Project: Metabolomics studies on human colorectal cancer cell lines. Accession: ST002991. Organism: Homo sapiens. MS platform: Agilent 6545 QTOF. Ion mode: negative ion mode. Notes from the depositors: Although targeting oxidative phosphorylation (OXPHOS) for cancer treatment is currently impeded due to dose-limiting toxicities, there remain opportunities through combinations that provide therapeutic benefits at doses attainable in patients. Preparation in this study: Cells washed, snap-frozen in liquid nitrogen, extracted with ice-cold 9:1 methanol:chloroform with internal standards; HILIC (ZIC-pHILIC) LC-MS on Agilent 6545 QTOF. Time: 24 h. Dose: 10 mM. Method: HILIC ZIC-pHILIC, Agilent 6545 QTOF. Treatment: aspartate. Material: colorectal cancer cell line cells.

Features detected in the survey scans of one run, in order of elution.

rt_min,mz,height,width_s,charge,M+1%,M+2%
5.69,391.093,2.2e3,57,-,-,-
5.71,352.098,3.9e3,27,-,-,-
5.71,325.204,3.3e3,41,-,-,-
5.71,494.994,3.2e3,5,-,-,-
5.71,562.899,2.3e3,13,-,-,-
5.72,196.044,6.7e3,37,-,-,-
5.72,60.009,2.5e3,51,-,-,-
5.72,354.073,1.9e3,21,-,-,-
5.74,120.052,4.8e3,3,-,-,-
5.74,434.122,2.4e3,8,-,-,-
5.75,373.083,3.9e3,79,-,-,-
5.76,159.066,7.5e3,47,-,-,-
5.76,76.981,2.9e3,106,-,-,-
5.76,357.931,2.1e3,12,-,-,-
5.76,298.912,2.0e3,36,-,-,-
5.80,354.051,3.0e3,66,-,-,-
5.80,165.000,2.0e3,8,-,-,-
5.81,603.986,2.7e3,6,-,-,-
5.81,204.913,2.0e3,58,-,-,-
5.84,418.099,4.0e3,6,-,-,-
5.84,344.062,2.0e3,3,-,-,-
5.85,444.995,3.0e3,19,-,-,-
5.85,373.104,2.1e3,36,-,-,-
5.87,326.030,3.5e3,45,-,-,-
5.87,61.003,2.3e3,110,-,-,-
5.89,416.112,4.7e3,12,-,-,-
5.89,433.068,2.0e3,89,-,-,-
5.94,331.001,2.4e3,25,-,-,-
5.96,560.899,4.5e3,8,-,-,-
5.96,247.455,4.2e3,8,-,-,-
5.96,357.930,2.1e3,7,-,-,-
5.97,138.942,2.0e3,41,-,-,-
5.98,267.180,2.0e3,5,-,-,-
5.99,108.997,3.0e3,42,-,-,-
6.00,164.035,3.3e3,43,-,-,-
6.00,716.552,2.9e3,16,-,-,-
6.00,562.899,2.4e3,6,-,-,-
6.01,120.053,5.9e3,20,-,-,-
6.01,87.007,2.4e3,19,-,-,-
6.01,208.025,2.2e3,25,-,-,-
